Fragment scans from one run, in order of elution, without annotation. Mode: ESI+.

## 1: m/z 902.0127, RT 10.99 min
203.2224 8, 253.2564 7, 460.4409 7, 461.4527 7, 492.4837 8, 493.4798 8, 519.4870 13, 520.4921 31, 521.4952 11, 522.5021 7, 533.5055 20, 534.5140 12, 548.5326 12, 560.5015 13, 561.5132 19, 562.5180 12, 563.5312 13, 564.5396 10, 573.5190 13, 577.5574 10, 591.5434 14, 592.5502 30, 593.5534 46, 594.5588 21, 595.5576 9, 605.5579 10, 622.5748 32, 623.5779 100, 624.5839 44, 625.5916 13, 867.9120 7, 898.5620 7, 899.5476 10, 899.9567 43, 900.0433 18, 902.0115 64

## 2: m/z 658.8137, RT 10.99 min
133.1282 7, 137.1224 6, 151.1452 8, 161.1374 6, 162.1423 8, 179.1538 12, 189.1429 11, 197.1744 7, 207.1633 25, 225.1816 95, 226.1835 11, 243.2008 14, 322.2775 7, 325.2441 7, 332.3558 6, 355.3775 23, 357.4062 7, 377.3730 12, 407.4904 5, 416.4333 5, 432.4353 7, 434.4028 6, 434.4594 22, 435.4514 6, 467.5560 26, 489.5495 21, 490.5560 10, 544.6198 9, 546.6349 39, 547.6353 8, 549.6055 11, 579.7332 8, 601.7252 14, 623.7760 5, 656.7957 14, 658.8102 100

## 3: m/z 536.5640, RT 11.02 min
105.0945 20, 107.1104 10, 109.1274 11, 119.1133 30, 121.1295 22, 123.1445 10, 131.1162 11, 133.1320 13, 143.1194 12, 145.1343 33, 147.1513 16, 155.1224 8, 157.1372 24, 158.1435 9, 159.1548 18, 169.1400 13, 171.1570 21, 173.1730 12, 175.1895 12, 177.2056 15, 181.1436 8, 183.1595 12, 185.1771 18, 187.1930 13, 195.1628 13, 197.1790 18, 199.1936 10, 203.2262 11, 209.1797 18, 211.1967 10, 223.2006 15, 239.2347 10, 267.2699 9, 444.4793 89, 445.4823 29, 536.5637 100

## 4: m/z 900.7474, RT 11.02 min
175.1727 9, 460.3304 17, 461.3321 16, 462.3549 8, 492.3633 9, 493.3781 9, 505.3479 10, 519.3640 15, 520.3716 31, 521.3752 19, 522.3817 10, 533.3820 34, 534.3862 17, 535.3916 8, 547.3874 8, 548.4075 8, 549.4079 9, 560.3780 7, 561.3830 13, 562.3868 11, 563.3988 15, 592.4060 29, 593.4130 100, 594.4162 34, 595.4298 6, 622.4266 21, 623.4307 43, 624.4348 14, 756.5984 7, 865.7307 8, 867.7073 14, 868.7176 11, 896.8502 8, 897.7159 7, 898.7219 9, 900.7460 61

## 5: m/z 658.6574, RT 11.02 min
137.1304 12, 151.1156 9, 161.0982 8, 162.1021 9, 177.1308 11, 179.1101 21, 179.1503 7, 180.1086 9, 197.1265 11, 207.1140 18, 208.1167 6, 225.1273 100, 226.1289 7, 227.1967 7, 243.1434 16, 337.2817 7, 338.2924 8, 355.3034 7, 356.2975 10, 375.3393 9, 377.2840 8, 416.3383 10, 434.3599 16, 435.3473 8, 437.3187 13, 445.3051 7, 467.4084 10, 467.4441 32, 489.4304 15, 546.5104 16, 549.4437 9, 549.4741 13, 575.4050 9, 615.3229 11, 656.6459 20, 658.6577 49

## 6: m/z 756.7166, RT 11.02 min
91.0779 8, 173.1939 11, 181.0989 9, 184.1295 8, 228.1942 12, 235.1088 12, 246.2053 13, 247.2000 6, 256.1946 10, 257.1936 15, 259.1572 8, 274.2139 29, 284.1906 14, 292.2106 7, 299.1346 7, 300.1396 11, 302.2134 9, 310.2364 9, 320.2228 57, 321.2294 27, 322.2256 10, 410.3696 8, 451.4066 7, 472.3842 9, 473.3742 10, 532.4378 9, 563.5637 8, 584.5294 25, 585.5308 10, 644.5658 15, 645.5617 20, 646.5760 8, 696.6753 14, 697.6926 22, 754.6859 8, 756.7164 100

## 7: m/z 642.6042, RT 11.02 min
189.0990 3, 198.1407 3, 211.1068 3, 225.1254 7, 226.1284 4, 300.3068 16, 301.3065 5, 302.3074 3, 322.2905 4, 497.4940 5, 574.6552 5, 582.5634 6, 583.5699 4, 640.0859 4, 642.6046 100

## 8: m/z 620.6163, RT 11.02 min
109.0918 7, 119.1127 5, 150.0947 12, 163.1867 6, 211.2570 5, 261.2808 10, 283.2382 5, 300.2765 5, 300.3065 70, 301.3077 26, 302.3083 4, 318.3174 7, 319.3330 5, 333.3177 4, 342.3303 5, 360.3419 100, 361.3452 19, 362.3382 6, 363.7483 5, 410.3644 6, 411.3789 7, 560.5864 9, 561.5850 11, 562.5826 12, 618.7867 6

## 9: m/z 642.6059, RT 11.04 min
177.1266 5, 193.1662 5, 300.3068 9, 301.3083 2, 323.3039 2, 337.3162 5, 345.2724 2, 382.3267 2, 409.3920 5, 497.5023 7, 498.4929 2, 582.5664 10, 583.5724 3, 584.5881 3, 640.6642 2, 642.6052 100

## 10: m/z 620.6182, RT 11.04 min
132.0806 5, 135.1493 5, 150.0949 16, 159.1527 4, 261.2819 3, 275.2639 4, 283.2462 3, 285.1938 4, 300.3055 57, 301.3112 21, 302.3073 6, 318.3250 14, 360.3413 100, 361.3433 20, 362.3427 4, 410.3610 4, 540.1243 3, 560.5797 11, 561.5804 8, 573.5141 3, 620.6147 6

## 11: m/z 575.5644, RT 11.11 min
312.2676 5, 396.7866 4, 463.4118 11, 464.4141 5, 575.5607 100

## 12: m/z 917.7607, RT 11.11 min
157.1602 8, 448.3307 9, 476.3361 8, 477.3764 8, 492.3695 8, 515.3698 8, 518.3544 9, 520.3727 22, 521.3746 11, 531.3659 10, 535.3756 12, 548.3710 9, 549.3821 15, 550.3749 11, 559.3140 8, 559.3686 9, 560.3655 8, 576.3599 9, 576.4078 9, 591.4002 100, 592.3982 36, 593.4111 18, 593.5190 9, 594.4224 12, 595.4171 8, 607.3995 11, 608.4122 24, 609.4164 60, 610.4195 16, 611.4370 8, 659.4451 8, 719.5998 8, 812.6768 9, 844.2592 7, 885.7512 13, 917.7566 77

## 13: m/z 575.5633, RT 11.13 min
133.1163 3, 195.1665 3, 199.1081 5, 200.1127 2, 239.2042 3, 333.2490 4, 351.2606 9, 352.2664 5, 463.3677 2, 463.4118 24, 463.4793 3, 464.4114 6, 465.4176 2, 575.5620 100

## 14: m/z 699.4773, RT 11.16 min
173.0981 4, 263.1176 5, 287.6862 5, 527.4068 10, 528.3745 3, 528.4119 3, 531.3554 4, 613.4440 41, 614.4442 20, 615.4449 9, 696.5505 3, 697.5439 5, 699.4778 100

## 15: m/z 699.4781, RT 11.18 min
136.0930 5, 191.0948 5, 195.0645 3, 299.0590 3, 425.6932 5, 527.4017 5, 528.4053 5, 529.4135 5, 613.4428 42, 614.4409 24, 615.4619 6, 675.9373 3, 681.5045 4, 696.4531 3, 697.5018 4, 699.4758 100

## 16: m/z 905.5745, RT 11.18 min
493.2165 7, 519.2524 4, 521.2513 4, 522.2396 5, 533.2557 8, 539.2178 4, 549.2415 6, 560.2367 6, 561.2464 10, 563.2271 4, 563.2686 5, 567.2577 38, 568.2668 19, 569.2697 9, 578.2629 4, 593.2574 8, 596.2465 6, 609.2911 5, 611.2754 4, 622.2729 7, 623.2742 15, 624.2520 4, 625.2662 4, 626.2711 47, 627.2789 100, 628.2849 43, 629.2858 16, 630.2738 6, 825.5235 6, 887.5715 5, 901.5540 9, 902.0739 5, 902.5573 10, 903.1086 4, 903.5695 12, 905.5771 93

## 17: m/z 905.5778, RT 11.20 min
493.2208 3, 536.2322 2, 550.2361 3, 565.2537 4, 566.2567 2, 567.2575 56, 568.2604 16, 569.2198 3, 569.2728 3, 575.2574 3, 594.1003 2, 594.2165 2, 595.2501 5, 596.2585 4, 599.2859 3, 609.2646 3, 610.2887 2, 623.2931 4, 624.2563 3, 625.2644 2, 625.3944 2, 626.1642 2, 626.2693 47, 627.2789 100, 628.1688 4, 628.2838 37, 629.2834 12, 629.3530 4, 630.2874 2, 901.5464 4, 902.0944 2, 902.5623 3, 903.1152 2, 903.5590 6, 903.6586 5, 905.5773 83

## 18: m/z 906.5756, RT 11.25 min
447.2129 5, 460.2206 12, 461.2293 17, 462.2318 13, 492.2480 16, 493.2544 16, 494.2541 9, 506.2213 8, 519.2397 12, 520.2423 26, 521.2479 40, 522.2456 11, 533.2555 17, 534.2565 24, 535.2601 15, 536.2636 7, 548.2748 16, 549.2778 13, 550.2791 8, 591.2578 6, 592.2614 23, 593.2716 59, 594.2770 61, 595.2763 19, 661.3334 5, 758.4383 8, 787.4777 5, 814.4935 5, 815.5022 8, 816.5014 6, 870.5251 12, 871.5273 13, 901.5474 13, 902.5464 100, 903.5518 76, 904.5563 17

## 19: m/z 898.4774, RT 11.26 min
460.2231 16, 461.2301 6, 462.2386 6, 492.2498 21, 493.2537 7, 494.2648 4, 505.2202 8, 506.2221 4, 519.2352 28, 520.2446 55, 521.2482 13, 531.2337 6, 533.2525 57, 534.2557 16, 548.2761 27, 549.2777 9, 561.2487 5, 591.2557 7, 592.2657 47, 593.2737 100, 594.2764 22, 595.2791 4, 619.2848 4, 687.3521 6, 688.3583 4, 757.4301 7, 758.4299 8, 785.4554 4, 786.4739 4, 799.4736 4, 814.4976 7, 867.5456 4, 869.5182 34, 870.5209 14, 883.5316 6, 884.5360 4

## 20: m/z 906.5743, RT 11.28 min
460.2243 4, 461.2314 3, 462.2288 3, 492.2473 5, 493.2529 6, 505.2258 3, 519.2401 5, 520.2455 14, 521.2473 18, 522.2512 5, 533.2549 22, 534.2566 37, 535.2583 12, 548.2748 5, 549.2805 5, 591.2637 4, 592.2681 17, 593.2723 60, 594.2776 57, 595.2789 16, 596.2811 4, 626.2690 3, 627.2749 8, 758.4322 7, 868.5403 3, 869.5317 5, 870.5256 20, 871.5246 17, 872.5320 4, 884.5397 3, 885.5432 5, 901.5461 7, 902.5502 100, 903.5524 76, 904.5565 15, 906.5683 4

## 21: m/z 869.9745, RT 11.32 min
203.2184 7, 213.1971 8, 231.2135 6, 244.2963 7, 259.2231 10, 272.2899 14, 277.2406 5, 295.2581 7, 306.2500 6, 306.3009 10, 316.3016 5, 323.2660 16, 326.3071 8, 360.3044 7, 362.3319 21, 380.3606 7, 459.4494 9, 509.5490 11, 533.5087 36, 534.5153 24, 535.5347 8, 592.5571 48, 593.5604 100, 593.6363 7, 594.5616 37, 595.5677 14, 700.8070 7, 703.7695 7, 760.8397 7, 791.9968 7, 812.9855 8, 813.9967 10, 866.0524 8, 868.0772 5, 869.9762 59

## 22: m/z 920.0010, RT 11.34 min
252.2832 3, 269.2581 4, 421.4452 5, 460.4370 6, 462.4460 3, 494.5076 3, 505.4684 4, 506.4809 4, 520.4954 9, 521.4944 8, 536.4987 5, 539.5029 5, 542.4876 3, 547.5251 5, 548.5383 3, 575.5416 4, 576.5544 3, 591.5412 5, 592.5578 8, 593.5587 8, 607.5739 6, 610.5651 3, 635.6504 3, 690.6519 4, 691.5209 4, 691.6440 100, 692.4948 4, 692.6485 38, 693.6503 15, 694.6688 4, 701.8641 3, 727.4982 3, 859.9869 3, 902.9824 3, 917.9889 7, 920.0005 54

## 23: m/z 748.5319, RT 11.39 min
151.0789 4, 262.1888 5, 383.2013 14, 384.2090 7, 385.2061 4, 388.3188 16, 389.3218 4, 406.3151 4, 408.3286 3, 480.4049 4, 489.3208 5, 520.3994 7, 545.4313 4, 625.9563 4, 748.5320 100

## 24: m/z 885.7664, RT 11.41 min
384.3203 1, 459.3249 2, 515.3592 1, 517.3836 1, 520.3652 2, 533.2794 1, 533.3819 52, 534.3875 27, 535.3918 2, 536.3940 2, 560.3758 2, 561.3821 4, 577.3767 1, 591.3988 1, 592.3077 2, 592.3233 2, 592.4089 49, 593.3104 2, 593.4171 100, 593.5098 2, 594.4217 44, 595.4254 9, 609.4264 1, 611.3986 1, 781.7172 1, 807.7029 1, 836.7238 1, 867.7545 19, 868.7566 10, 869.7639 3, 870.7593 1, 881.8696 1, 884.1562 1, 885.7658 77

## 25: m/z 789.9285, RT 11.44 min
189.1836 12, 205.1888 6, 207.1993 29, 217.1889 8, 233.1947 13, 234.1936 6, 235.2072 23, 236.2040 7, 261.2002 14, 271.2358 5, 279.2174 41, 280.2235 13, 289.2756 5, 297.2398 27, 298.2416 6, 353.3282 10, 505.5195 13, 562.6025 5, 565.5732 5, 566.5758 7, 617.7018 34, 618.7074 9, 674.7868 11, 677.6984 6, 677.7492 20, 678.7520 13, 729.8732 38, 730.8802 15, 731.8841 12, 732.9069 6, 786.3804 12, 786.9600 36, 787.9678 16, 788.0815 6, 788.1542 6, 789.9280 100

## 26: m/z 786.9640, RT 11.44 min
171.1773 10, 175.2195 14, 189.1811 13, 190.1926 10, 193.1923 9, 205.1802 12, 207.1993 28, 217.1935 21, 233.1936 37, 235.2092 21, 236.2132 9, 251.2160 12, 279.1645 9, 279.2194 100, 280.2186 16, 293.2649 9, 297.2398 58, 298.2801 9, 336.3136 12, 353.3303 24, 354.3313 12, 409.4135 11, 465.5034 12, 505.5172 23, 562.6074 14, 595.7060 35, 596.7067 13, 617.6958 26, 673.7829 10, 674.7769 15, 675.7948 13, 677.7421 20, 729.8799 49, 730.8732 16, 784.9508 21, 786.9651 90

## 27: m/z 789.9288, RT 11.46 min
136.1496 4, 145.1705 4, 189.1813 4, 205.1850 7, 207.1978 11, 217.1918 6, 233.1935 8, 234.1980 4, 235.2073 7, 243.1817 4, 251.2115 6, 261.1976 12, 262.2044 5, 279.2188 50, 297.2403 25, 298.2458 7, 306.3252 5, 353.3288 7, 466.5226 3, 505.5225 10, 562.6013 5, 563.6167 3, 617.6982 11, 618.6567 3, 618.7124 4, 673.7935 5, 674.7817 9, 675.7917 4, 677.7427 15, 678.7729 5, 729.8793 19, 730.8806 13, 731.8768 5, 786.9650 17, 787.9645 19, 789.9295 100

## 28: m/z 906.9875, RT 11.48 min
461.4388 12, 462.4261 30, 463.4241 9, 492.4876 17, 493.4915 10, 494.4676 20, 495.4873 15, 507.4539 9, 507.4839 9, 520.4955 14, 521.4977 30, 522.4794 34, 533.5146 13, 534.5195 21, 535.5073 11, 550.5286 9, 565.5212 26, 566.5223 17, 581.5566 17, 592.5575 25, 593.5611 55, 594.5682 38, 595.5646 22, 608.5559 22, 610.5582 10, 624.5574 33, 625.5699 38, 626.5684 19, 637.5641 12, 870.9434 17, 871.9564 10, 901.9918 15, 902.9916 68, 904.0004 100, 905.0063 47, 906.9901 35

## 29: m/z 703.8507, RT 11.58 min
181.1417 3, 190.2204 4, 235.1801 3, 253.1909 4, 280.3294 4, 301.2050 4, 367.2713 3, 367.3096 5, 434.4915 2, 439.4779 3, 441.4809 2, 462.4831 4, 479.4239 4, 479.4899 20, 479.5548 4, 480.4957 5, 591.6691 26, 592.6761 8, 645.8124 3, 648.0698 5, 699.9674 3, 703.8495 100

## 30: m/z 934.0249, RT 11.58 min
487.4476 35, 490.4722 22, 503.4866 65, 504.4915 9, 505.4916 12, 520.5018 11, 521.5005 14, 531.4913 11, 534.5214 10, 536.4882 12, 537.4944 10, 546.5247 9, 547.5414 12, 549.5150 30, 550.5222 44, 551.5233 10, 552.5425 12, 574.5344 33, 575.5360 24, 576.5505 13, 577.5547 22, 578.5737 19, 579.5757 16, 592.5427 15, 605.5666 33, 606.5727 12, 607.5427 9, 623.5840 17, 636.6014 100, 637.6033 55, 638.6087 26, 665.6130 18, 693.6151 13, 707.6422 14, 733.7097 11, 934.0265 89

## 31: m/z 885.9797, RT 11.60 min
289.3527 2, 418.4726 2, 459.4388 4, 460.4527 2, 489.4717 2, 492.4791 2, 515.4926 2, 519.4835 5, 532.5045 2, 533.4278 2, 533.5126 45, 534.5170 23, 535.5147 10, 549.5156 2, 559.6268 2, 560.5087 3, 561.5197 2, 565.5477 2, 591.5485 3, 592.3986 3, 592.5543 40, 593.5619 100, 593.6637 3, 593.9014 3, 594.5646 47, 595.5731 12, 596.5729 3, 607.5515 2, 609.5610 3, 824.9855 2, 829.9210 2, 861.9736 2, 867.9619 7, 868.9716 5, 883.9618 29, 885.9811 24

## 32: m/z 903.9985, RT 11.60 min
460.4490 9, 462.4684 11, 493.4930 9, 503.4864 9, 505.4641 9, 506.4645 7, 519.4913 8, 520.5016 22, 521.5034 18, 522.4747 8, 531.4957 7, 533.5143 15, 534.5143 10, 537.5124 15, 538.5159 23, 539.5046 10, 565.5123 31, 566.5212 12, 577.5308 9, 581.5500 9, 591.5472 16, 592.5523 30, 593.5623 100, 594.5665 22, 595.5677 12, 607.5512 17, 608.5518 12, 609.5726 8, 624.5598 11, 625.5678 23, 626.5718 15, 627.5666 9, 706.6905 7, 885.9756 10, 901.9851 47, 904.0026 79

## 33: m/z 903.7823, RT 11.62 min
492.3664 4, 493.3736 4, 503.3660 22, 504.3676 10, 519.3582 6, 520.3729 15, 521.3788 18, 522.3817 8, 533.3827 8, 537.3779 20, 538.3854 46, 539.3905 13, 547.3736 6, 548.4041 5, 565.3793 50, 566.3845 17, 567.3903 6, 581.4147 13, 582.4205 6, 591.4048 4, 592.4068 13, 593.4193 38, 594.4209 12, 595.4267 4, 606.3933 6, 607.4012 20, 608.4059 17, 609.4172 6, 624.4046 8, 625.4150 66, 626.4177 21, 627.4210 5, 885.7694 11, 886.7669 6, 901.7625 19, 903.7810 100

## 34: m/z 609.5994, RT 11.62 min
167.0948 3, 239.1564 3, 285.0828 5, 291.2917 6, 335.3372 5, 340.2949 8, 341.2943 17, 342.3004 6, 343.2948 4, 355.1540 4, 606.7799 3, 607.6229 6, 609.5992 100

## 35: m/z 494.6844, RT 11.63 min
158.9991 6, 494.6833 100

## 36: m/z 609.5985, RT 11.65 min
239.1468 2, 291.3007 3, 340.2848 2, 341.2937 21, 342.2954 5, 343.2942 4, 609.5970 100

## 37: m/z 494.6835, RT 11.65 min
200.2515 5, 242.3566 6, 270.3762 4, 494.6815 100

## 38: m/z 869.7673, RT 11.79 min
271.2690 8, 335.2292 9, 379.9973 9, 531.3668 9, 533.3836 22, 534.3794 10, 559.3760 7, 591.4037 100, 592.1151 8, 592.4026 23, 593.4178 41, 594.4197 15, 686.8273 10, 853.8066 6, 867.7103 14, 867.8511 9, 869.7649 65

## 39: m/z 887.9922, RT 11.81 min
475.4376 6, 484.4640 5, 503.4789 7, 504.4888 7, 515.4903 12, 516.4791 5, 531.3619 4, 531.4904 32, 532.4986 20, 533.5046 17, 534.5074 12, 536.4961 6, 537.4849 5, 547.4980 4, 548.5066 9, 549.5110 28, 550.5131 13, 559.5010 36, 560.5041 13, 561.5017 7, 590.5337 6, 591.5419 100, 591.6282 6, 592.5475 59, 593.5568 32, 594.5614 21, 608.5546 24, 609.5627 50, 610.5679 18, 611.5700 5, 612.5725 4, 802.9234 4, 870.9828 4, 885.8770 4, 885.9774 17, 887.9899 63

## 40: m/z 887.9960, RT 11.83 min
460.4443 3, 476.4844 2, 477.4547 2, 503.4888 6, 504.4829 3, 513.4796 3, 515.4886 6, 516.4968 5, 521.5069 4, 522.5086 3, 531.4940 40, 532.4969 14, 533.5049 5, 536.4977 4, 541.4832 3, 548.5051 10, 549.5140 27, 550.5179 13, 551.5262 3, 559.5014 30, 560.5052 9, 561.5085 3, 577.5229 3, 590.5344 3, 591.5444 100, 592.5487 49, 593.5515 12, 594.5618 3, 608.5566 20, 609.5632 55, 610.5654 21, 611.5737 4, 869.9742 7, 870.9834 4, 885.9772 3, 887.9952 99

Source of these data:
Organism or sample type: Alcyonacea (coral)
Acquired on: maXis 4G
Preparation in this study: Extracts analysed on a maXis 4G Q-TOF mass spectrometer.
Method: maXis 4G, LC-MS/MS
Material: coral extract
Study: SIO coral
Repository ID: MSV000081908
